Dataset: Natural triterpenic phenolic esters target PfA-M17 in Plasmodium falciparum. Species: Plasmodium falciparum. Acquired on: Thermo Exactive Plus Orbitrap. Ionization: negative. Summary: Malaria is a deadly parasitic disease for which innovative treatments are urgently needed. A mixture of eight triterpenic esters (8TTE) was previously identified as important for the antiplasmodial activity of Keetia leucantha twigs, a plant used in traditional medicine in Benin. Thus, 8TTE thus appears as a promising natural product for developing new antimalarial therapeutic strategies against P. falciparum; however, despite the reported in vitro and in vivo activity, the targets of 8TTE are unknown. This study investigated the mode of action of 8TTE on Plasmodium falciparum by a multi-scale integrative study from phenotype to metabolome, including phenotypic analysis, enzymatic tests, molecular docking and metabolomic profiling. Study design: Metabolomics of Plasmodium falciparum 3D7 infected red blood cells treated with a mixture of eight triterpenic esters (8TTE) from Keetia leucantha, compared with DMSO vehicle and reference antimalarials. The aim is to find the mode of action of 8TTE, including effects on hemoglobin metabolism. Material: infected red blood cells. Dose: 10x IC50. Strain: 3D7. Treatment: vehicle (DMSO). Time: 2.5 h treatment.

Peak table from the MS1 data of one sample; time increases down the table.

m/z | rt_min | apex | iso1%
261.181 | 2.58 | 6.0e5 | 13
299.122 | 2.59 | 1.7e6 | 13
230.086 | 2.59 | 1.3e6 | -
87.045 | 2.60 | 5.5e6 | -
116.928 | 2.60 | 2.1e6 | -
244.101 | 2.62 | 5.9e5 | -
212.090 | 2.63 | 1.5e6 | -
146.033 | 2.63 | 7.8e5 | -
96.969 | 2.63 | 5.9e5 | -
141.017 | 2.64 | 4.5e6 | -
102.056 | 2.65 | 1.7e6 | -
150.041 | 2.67 | 5.7e5 | 16
87.045 | 2.68 | 5.5e6 | -
116.928 | 2.68 | 3.4e6 | -
228.048 | 2.68 | 2.4e6 | -
168.027 | 2.68 | 1.1e6 | -
145.997 | 2.68 | 6.8e5 | -
116.928 | 2.69 | 3.5e6 | -
150.041 | 2.69 | 1.6e6 | 6
160.935 | 2.69 | 6.4e5 | -
146.094 | 2.70 | 6.5e5 | -
87.045 | 2.71 | 5.4e6 | -
102.056 | 2.73 | 2.1e6 | -
150.041 | 2.73 | 1.1e6 | -
244.022 | 2.73 | 8.2e5 | -
116.928 | 2.76 | 3.6e6 | -
146.093 | 2.76 | 8.5e5 | -
102.056 | 2.77 | 2.4e6 | -
398.117 | 2.78 | 2.1e6 | 16
201.124 | 2.78 | 6.2e5 | 10
119.035 | 2.78 | 6.1e5 | -
141.017 | 2.80 | 1.1e6 | -
183.970 | 2.80 | 6.9e5 | -
245.970 | 2.81 | 1.6e6 | -
147.042 | 2.82 | 1.5e6 | 8
201.981 | 2.82 | 5.6e5 | -
146.094 | 2.83 | 1.8e6 | 7
102.056 | 2.84 | 4.0e6 | 5
145.996 | 2.84 | 1.8e6 | 7
174.956 | 2.84 | 8.6e5 | -
146.095 | 2.85 | 1.4e6 | 9
146.058 | 2.85 | 1.4e6 | -
145.794 | 2.85 | 7.3e5 | -
146.057 | 2.86 | 1.5e6 | -
244.022 | 2.86 | 1.0e6 | -
119.035 | 2.87 | 7.4e5 | -
132.030 | 2.88 | 2.3e6 | -
102.056 | 2.90 | 3.9e6 | -
87.045 | 2.91 | 5.4e6 | -
145.997 | 2.91 | 1.0e6 | -
146.035 | 2.91 | 7.9e5 | 5
146.055 | 2.91 | 5.7e5 | -
102.056 | 2.92 | 2.0e6 | -
244.022 | 2.92 | 8.9e5 | -
87.045 | 2.93 | 5.4e6 | -
141.017 | 2.93 | 3.7e6 | 4
230.086 | 2.96 | 6.8e5 | -
146.048 | 2.98 | 2.2e6 | -
168.027 | 2.98 | 1.1e6 | 5
137.040 | 2.98 | 7.7e5 | -
237.091 | 2.98 | 7.3e5 | -
228.048 | 2.99 | 2.4e6 | -
88.040 | 2.99 | 1.0e6 | -
119.035 | 2.99 | 5.4e5 | -
115.003 | 3.03 | 8.2e5 | -
304.065 | 3.04 | 6.5e5 | 11
87.045 | 3.05 | 4.6e6 | -
301.064 | 3.05 | 2.8e6 | 11
115.003 | 3.05 | 8.3e5 | -
147.049 | 3.06 | 4.1e6 | -
217.034 | 3.06 | 7.7e5 | 10
132.027 | 3.09 | 9.4e5 | -
115.003 | 3.12 | 1.1e6 | -
141.017 | 3.13 | 5.4e6 | 5
96.969 | 3.13 | 6.1e5 | -
137.040 | 3.14 | 1.6e6 | -
137.040 | 3.16 | 1.7e6 | -
87.045 | 3.20 | 4.5e6 | -
214.033 | 3.20 | 2.7e6 | -
133.033 | 3.22 | 2.5e6 | -
135.031 | 3.22 | 1.8e6 | -
88.040 | 3.22 | 1.6e6 | -
223.019 | 3.22 | 5.4e5 | -
236.015 | 3.23 | 6.2e5 | 8
87.045 | 3.24 | 4.4e6 | -
115.003 | 3.24 | 1.2e6 | -
141.016 | 3.25 | 5.0e6 | -
96.969 | 3.25 | 6.1e5 | -
214.033 | 3.26 | 2.7e6 | -
171.041 | 3.26 | 1.2e6 | -
189.051 | 3.27 | 9.8e5 | -
160.935 | 3.28 | 6.2e5 | -
373.208 | 3.31 | 1.8e6 | 19
87.045 | 3.34 | 5.0e6 | -
116.928 | 3.34 | 2.0e6 | -
88.040 | 3.34 | 1.7e6 | -
115.003 | 3.34 | 1.1e6 | -
189.051 | 3.34 | 9.6e5 | -
96.969 | 3.34 | 6.5e5 | -
250.092 | 3.34 | 6.2e5 | -
116.928 | 3.36 | 1.9e6 | -
174.956 | 3.36 | 7.6e5 | -
87.045 | 3.42 | 4.4e6 | -
217.002 | 3.43 | 8.4e5 | -
134.034 | 3.43 | 5.8e5 | -
87.045 | 3.44 | 4.5e6 | -
146.045 | 3.44 | 3.7e6 | 7
160.935 | 3.44 | 7.2e5 | -
88.040 | 3.46 | 2.8e6 | -
130.087 | 3.46 | 8.5e5 | -
214.033 | 3.48 | 2.8e6 | -
189.051 | 3.48 | 9.0e5 | -
246.072 | 3.48 | 7.5e5 | -
134.034 | 3.48 | 6.7e5 | -
87.045 | 3.49 | 4.8e6 | 4
96.969 | 3.49 | 6.3e5 | -
88.040 | 3.53 | 3.8e6 | -
237.087 | 3.54 | 8.9e5 | 13
442.068 | 3.54 | 5.6e5 | -
292.059 | 3.56 | 7.3e5 | 6
115.003 | 3.58 | 2.4e6 | -
141.017 | 3.58 | 2.2e6 | -
116.928 | 3.58 | 1.7e6 | -
88.040 | 3.59 | 4.0e6 | -
115.003 | 3.60 | 2.6e6 | -
88.040 | 3.61 | 4.1e6 | 4
114.019 | 3.61 | 9.5e5 | -
87.045 | 3.63 | 4.8e6 | 4
137.040 | 3.64 | 4.6e6 | -
116.928 | 3.64 | 1.8e6 | -
265.067 | 3.64 | 1.8e6 | -
231.955 | 3.64 | 6.7e5 | 5
119.035 | 3.64 | 5.7e5 | -
87.045 | 3.65 | 4.4e6 | 5
88.040 | 3.65 | 4.1e6 | 4
137.040 | 3.65 | 3.9e6 | -
114.019 | 3.67 | 8.6e5 | -
141.016 | 3.68 | 3.0e6 | -
88.040 | 3.69 | 3.0e6 | -
171.041 | 3.70 | 2.8e6 | -
133.033 | 3.72 | 4.2e6 | -
322.088 | 3.72 | 7.4e5 | 13
88.040 | 3.73 | 2.4e6 | -
214.033 | 3.76 | 2.3e6 | -
116.928 | 3.76 | 1.7e6 | -
87.045 | 3.77 | 4.5e6 | -
160.935 | 3.78 | 6.2e5 | -
171.041 | 3.80 | 4.0e6 | 7
189.051 | 3.80 | 3.0e6 | 7
116.928 | 3.80 | 1.8e6 | -
133.033 | 3.84 | 1.5e6 | -
87.045 | 3.85 | 4.5e6 | -
96.969 | 3.85 | 6.5e5 | -
211.033 | 3.85 | 5.5e5 | -
87.045 | 3.86 | 4.8e6 | -
174.956 | 3.87 | 7.0e5 | -
141.017 | 3.88 | 4.7e6 | -
187.108 | 3.90 | 2.5e6 | 9
87.045 | 3.94 | 5.0e6 | -
246.072 | 3.95 | 2.3e6 | -
141.017 | 3.99 | 5.3e6 | -
87.045 | 3.99 | 4.8e6 | -
228.062 | 3.99 | 6.8e5 | 9
87.045 | 4.01 | 4.9e6 | -
87.045 | 4.04 | 5.3e6 | -
87.045 | 4.06 | 5.6e6 | 5
141.017 | 4.07 | 5.7e6 | -
203.067 | 4.08 | 1.3e6 | 8
96.969 | 4.08 | 8.3e5 | -
155.001 | 4.08 | 6.9e5 | -
87.045 | 4.09 | 5.3e6 | 5
87.045 | 4.11 | 5.4e6 | -
547.120 | 4.12 | 3.0e6 | 17
487.099 | 4.12 | 6.0e5 | 12
87.045 | 4.14 | 5.2e6 | -
132.030 | 4.14 | 3.0e6 | -
87.045 | 4.16 | 5.3e6 | -
341.146 | 4.17 | 1.5e6 | 16
360.115 | 4.18 | 6.3e5 | 14
87.045 | 4.19 | 5.2e6 | -
87.045 | 4.21 | 5.3e6 | -
116.928 | 4.23 | 1.7e6 | -
141.017 | 4.24 | 5.6e6 | 5
132.030 | 4.24 | 2.1e6 | -
87.045 | 4.26 | 5.3e6 | -
219.077 | 4.26 | 7.4e5 | 13
87.045 | 4.32 | 5.6e6 | -
87.045 | 4.34 | 5.1e6 | -
155.001 | 4.34 | 5.6e5 | -
87.045 | 4.38 | 5.4e6 | -
195.050 | 4.39 | 2.0e6 | -
119.035 | 4.40 | 6.8e5 | -
87.045 | 4.41 | 5.4e6 | -
87.045 | 4.44 | 5.1e6 | -
141.017 | 4.44 | 4.5e6 | -
233.077 | 4.44 | 1.0e6 | 9
195.050 | 4.46 | 3.2e6 | -
467.034 | 4.47 | 1.5e6 | 11
87.045 | 4.49 | 5.6e6 | -
119.034 | 4.49 | 6.1e5 | -
